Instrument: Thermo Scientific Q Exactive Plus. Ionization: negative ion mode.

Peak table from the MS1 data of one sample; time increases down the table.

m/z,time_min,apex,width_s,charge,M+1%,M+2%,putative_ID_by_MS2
358.2540,14.02,2.6e6,3,1,21,29,
84.0094,14.02,1.8e6,9,-,-,-,
311.1703,14.02,1.4e6,15,1,17,5,
385.2729,14.02,1.2e6,3,1,22,4,
368.2825,14.03,3.5e7,3,1,23,3,
271.2293,14.18,6.3e6,3,1,17,1,
305.1774,14.21,6.6e6,2,1,20,2,C18H25O4-
301.2190,14.27,1.4e6,3,1,21,2,
112.9862,14.30,3.4e6,24,-,-,-,
389.2486,14.35,1.1e6,3,1,23,31,
481.3020,14.36,3.0e6,6,1,31,4,
144.9243,14.36,1.3e6,10,-,-,-,
116.9292,14.36,2.5e6,4,-,-,-,
100.9341,14.36,1.8e6,26,-,-,-,
334.2540,14.38,1.1e6,2,1,19,32,
84.0096,14.39,1.7e6,4,-,-,-,
271.2295,14.42,1.3e6,3,1,16,1,
623.4195,14.44,1.8e6,3,1,39,9,C35H59O9-
285.2451,14.46,1.5e6,3,1,18,2,
327.2351,14.51,2.9e6,2,1,24,3,
370.2983,14.55,3.5e6,3,1,23,3,
84.0095,14.57,2.5e6,8,-,-,-,
339.2348,14.59,3.1e7,2,1,25,3,
481.3021,14.64,1.0e7,8,1,30,4,
84.0095,14.64,2.1e6,7,-,-,-,
84.0097,14.72,1.3e6,2,-,-,-,
116.9292,14.78,1.6e6,6,-,-,-,
100.9343,14.79,2.8e6,3,-,-,-,
471.3356,14.79,2.2e6,2,1,28,5,
279.2347,14.80,2.4e6,3,1,19,2,
100.9342,14.81,2.8e6,8,-,-,-,
293.1811,14.82,4.6e6,4,1,15,4,
115.9214,14.82,3.1e6,24,1,0,1,
144.9244,14.82,1.9e6,17,-,-,-,
84.0096,14.87,1.3e6,4,-,-,-,
112.9863,14.89,3.2e6,8,-,-,-,
84.0096,14.90,1.7e6,3,-,-,-,
84.0095,14.91,1.7e6,2,-,-,-,
100.9342,14.93,1.6e6,6,-,-,-,
84.0096,14.97,1.7e6,4,-,-,-,
112.9863,15.04,3.7e6,12,1,2,-,
84.0096,15.08,1.6e6,9,-,-,-,
112.9863,15.16,3.4e6,14,-,-,-,
106.0417,15.18,1.9e6,1,1,5,-,
84.0096,15.22,1.8e6,5,-,-,-,
394.3353,15.23,1.2e6,2,1,24,4,
144.9244,15.24,1.4e6,5,-,-,-,
100.9342,15.26,1.7e6,12,-,-,-,
84.0096,15.28,1.8e6,6,-,-,-,
106.0418,15.33,1.1e6,2,-,-,-,
281.2505,15.34,1.1e6,3,1,19,-,
144.9244,15.36,1.2e6,6,-,-,-,
112.9862,15.38,2.6e6,25,-,-,-,
84.0096,15.39,1.6e6,3,-,-,-,
84.0097,15.42,1.4e6,2,-,-,-,
106.0416,15.49,1.5e6,2,1,4,-,
84.0096,15.50,1.7e6,5,-,-,-,
84.0095,15.58,1.4e6,3,-,-,-,
84.0095,15.60,1.2e6,3,-,-,-,
84.0095,15.65,1.1e6,3,1,4,-,
84.0095,15.67,1.3e6,3,1,3,-,
106.0416,15.73,1.9e6,3,1,5,-,
84.0095,15.75,1.4e6,3,-,-,-,
84.0095,15.80,1.3e6,2,-,-,-,
106.0416,15.84,2.7e6,2,1,5,-,
112.9861,15.84,1.5e6,10,-,-,-,
84.0095,15.89,1.5e6,7,1,4,-,
84.0095,15.94,1.3e6,2,-,-,-,
106.0415,16.03,1.3e6,1,1,5,-,
465.3064,16.08,1.6e6,3,1,31,4,
115.9212,16.09,1.6e6,6,1,0,3,
84.0094,16.21,1.5e6,3,1,4,-,
106.0414,16.23,2.1e6,3,-,-,-,
84.0093,16.23,1.4e6,3,1,4,-,
84.0094,16.28,1.3e6,4,-,-,-,
84.0094,16.32,1.3e6,2,-,-,-,
106.0414,16.38,1.9e6,2,-,-,-,
84.0094,16.38,1.5e6,6,-,-,-,
84.0093,16.46,1.4e6,5,-,-,-,
84.0094,16.48,1.4e6,2,-,-,-,
106.0414,16.55,2.0e6,2,1,5,-,
84.0093,16.55,1.5e6,3,1,4,-,
84.0093,16.59,1.5e6,2,1,4,-,
84.0093,16.61,1.5e6,2,1,4,-,
84.0093,16.64,1.4e6,4,-,-,-,
106.0413,16.65,1.5e6,2,1,5,-,
84.0093,16.67,1.4e6,2,-,-,-,
112.9859,16.69,1.4e6,8,-,-,-,
84.0093,16.69,1.4e6,4,-,-,-,
84.0094,16.74,1.2e6,2,-,-,-,
106.0413,16.75,1.1e6,2,-,-,-,
106.0413,16.81,2.1e6,2,1,5,-,
84.0093,16.83,1.4e6,4,-,-,-,
84.0093,16.88,1.3e6,1,1,4,-,
84.0094,16.89,1.2e6,3,1,4,-,
84.0092,16.93,1.2e6,7,-,-,-,
112.9858,17.17,2.3e6,28,-,-,-,
84.0092,17.19,1.2e6,9,1,4,-,
124.0017,17.45,1.7e6,17,1,3,-,
112.9858,17.48,2.9e6,18,-,-,-,
106.0411,17.78,1.7e6,2,1,5,-,
100.9336,17.98,2.0e6,6,-,-,-,
84.9908,17.99,1.1e6,10,-,-,-,
115.9207,18.01,1.2e7,4,-,-,-,
144.9235,18.01,9.8e6,4,1,1,1,
183.9345,18.01,2.1e6,3,1,2,3,
99.9259,18.01,1.8e6,4,1,1,-,
116.9209,18.01,1.3e6,4,1,6,-,
145.9238,18.01,1.1e6,4,1,10,-,
134.8948,18.03,5.4e6,4,-,-,-,
146.9661,18.03,3.2e6,3,-,-,-,
101.9338,18.03,2.3e6,4,1,4,-,
136.8918,18.03,1.7e6,4,-,-,-,
129.9759,18.03,1.5e6,5,-,-,-,
112.9856,18.04,7.2e7,3,1,2,-,
100.9336,18.04,1.4e7,3,-,-,-,
94.9809,18.04,1.6e6,2,-,-,-,
265.1482,18.04,1.1e6,3,1,11,-,
465.3046,18.05,7.3e6,4,1,30,3,
102.9569,18.05,4.8e6,3,-,-,-,
306.9194,18.05,2.4e6,4,-,-,-,
238.9320,18.05,2.1e6,3,-,-,-,
104.9539,18.05,1.6e6,3,-,-,-,
374.9068,18.05,1.4e6,2,-,-,-,
280.1247,18.05,1.3e6,2,-,-,-,
481.2999,18.05,1.2e6,7,1,25,-,
248.9607,18.07,7.7e6,3,1,5,1,
316.9481,18.07,6.8e6,2,1,6,-,
180.9733,18.07,4.6e6,3,1,4,-,
384.9356,18.07,4.1e6,2,1,7,-,
452.9231,18.07,3.1e6,2,-,-,-,
132.8680,18.07,3.0e6,4,-,-,-,
134.8655,18.07,2.6e6,4,-,-,-,
520.9107,18.07,2.0e6,2,-,-,-,
588.8981,18.07,1.7e6,4,-,-,-,
192.9291,18.08,1.1e6,6,1,3,37,
231.9320,18.09,2.7e6,13,-,-,-,
160.8423,18.12,5.9e6,3,-,-,-,
162.8393,18.12,5.4e6,3,-,-,-,
205.8400,18.12,1.9e6,3,-,-,-,
207.8370,18.12,1.9e6,3,-,-,-,
164.8363,18.12,1.7e6,3,-,-,-,
116.9287,18.16,2.2e6,7,-,-,-,
116.9287,18.20,2.7e6,2,-,-,-,
190.9288,18.22,1.4e6,22,-,-,-,
116.9286,18.23,3.0e6,7,-,-,-,
112.9857,18.28,2.2e6,3,-,-,-,
112.9857,18.49,1.5e6,3,-,-,-,
112.9857,18.53,1.3e6,8,-,-,-,
116.9286,18.57,1.2e6,20,-,-,-,
